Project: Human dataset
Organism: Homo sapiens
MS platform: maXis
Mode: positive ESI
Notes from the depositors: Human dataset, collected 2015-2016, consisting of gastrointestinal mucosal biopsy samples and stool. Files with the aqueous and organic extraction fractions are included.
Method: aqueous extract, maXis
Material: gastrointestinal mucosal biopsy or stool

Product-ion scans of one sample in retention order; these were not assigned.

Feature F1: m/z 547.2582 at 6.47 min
102.054 -> 43; 124.064 -> 44; 133.068 -> 100; 138.014 -> 28; 144.058 -> 28; 146.074 -> 34; 166.067 -> 33; 174.049 -> 27; 177.088 -> 38; 182.034 -> 24
188.076 -> 36; 196.058 -> 20; 204.043 -> 25; 233.036 -> 22

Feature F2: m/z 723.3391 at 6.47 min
102.054 -> 35; 124.064 -> 34; 133.068 -> 100; 144.058 -> 62; 146.073 -> 36; 166.067 -> 49; 168.085 -> 18; 177.088 -> 83; 188.077 -> 43; 210.087 -> 28
221.108 -> 28; 232.096 -> 38; 254.107 -> 18; 265.127 -> 13

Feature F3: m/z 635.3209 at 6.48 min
102.057 -> 31; 124.068 -> 40; 133.073 -> 100; 144.062 -> 55; 146.079 -> 32; 160.029 -> 18; 166.073 -> 43; 168.090 -> 16; 177.094 -> 71; 188.085 -> 28
196.067 -> 15; 210.096 -> 24; 221.115 -> 25; 232.107 -> 16

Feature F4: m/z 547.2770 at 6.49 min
102.057 -> 61; 124.068 -> 52; 133.072 -> 100; 137.049 -> 12; 144.062 -> 25; 146.078 -> 50; 147.022 -> 13; 155.082 -> 16; 166.073 -> 20; 168.089 -> 14
174.055 -> 14; 177.094 -> 82; 196.066 -> 14; 221.115 -> 14

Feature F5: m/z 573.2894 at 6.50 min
102.058 -> 23; 124.069 -> 71; 133.073 -> 100; 138.021 -> 25; 144.062 -> 47; 146.080 -> 27; 147.024 -> 22; 166.072 -> 34; 174.056 -> 34; 177.094 -> 85
188.084 -> 22; 204.052 -> 28; 218.077 -> 31; 525.236 -> 24

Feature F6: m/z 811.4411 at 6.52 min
110.065 -> 79; 120.074 -> 43; 129.095 -> 100; 130.056 -> 47; 133.079 -> 25; 136.067 -> 86; 143.110 -> 20; 159.080 -> 50; 167.077 -> 20; 173.118 -> 16
183.138 -> 36; 201.109 -> 16; 258.092 -> 17; 424.241 -> 17

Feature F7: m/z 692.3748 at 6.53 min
102.058 -> 44; 110.064 -> 59; 120.073 -> 87; 124.073 -> 39; 129.094 -> 94; 130.056 -> 49; 133.077 -> 100; 136.067 -> 77; 159.081 -> 73; 166.081 -> 39
177.103 -> 52; 188.090 -> 37; 424.238 -> 33; 601.982 -> 33

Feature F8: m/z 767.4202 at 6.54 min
102.062 -> 29; 110.066 -> 47; 120.075 -> 42; 124.073 -> 33; 129.095 -> 88; 133.079 -> 100; 136.069 -> 50; 144.068 -> 37; 155.087 -> 22; 159.086 -> 26
166.079 -> 25; 177.103 -> 58; 188.093 -> 34; 199.093 -> 20

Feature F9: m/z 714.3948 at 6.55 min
102.062 -> 23; 110.065 -> 46; 120.075 -> 30; 129.096 -> 100; 133.078 -> 46; 136.068 -> 54; 144.070 -> 25; 146.086 -> 17; 159.085 -> 29; 171.101 -> 22
173.119 -> 19; 177.102 -> 30; 213.078 -> 22; 243.122 -> 19

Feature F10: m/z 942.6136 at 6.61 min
102.053 -> 18; 120.079 -> 100; 129.099 -> 61; 187.067 -> 19; 216.093 -> 28; 242.145 -> 19; 259.101 -> 26; 356.137 -> 18; 716.430 -> 32; 716.930 -> 27
823.492 -> 30; 823.993 -> 29; 840.372 -> 18; 889.512 -> 18

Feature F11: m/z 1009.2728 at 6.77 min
110.073 -> 47; 120.080 -> 100; 129.102 -> 94; 136.073 -> 49; 159.091 -> 71; 173.132 -> 59; 186.092 -> 47; 186.121 -> 50; 187.073 -> 63; 216.097 -> 50
228.138 -> 52; 242.148 -> 53; 772.968 -> 48; 823.502 -> 63

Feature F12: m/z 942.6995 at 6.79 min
102.053 -> 24; 120.078 -> 100; 129.100 -> 93; 136.074 -> 26; 157.094 -> 23; 159.086 -> 27; 173.124 -> 35; 185.163 -> 26; 201.119 -> 26; 209.100 -> 23
216.093 -> 29; 242.145 -> 34; 315.165 -> 33; 716.433 -> 29
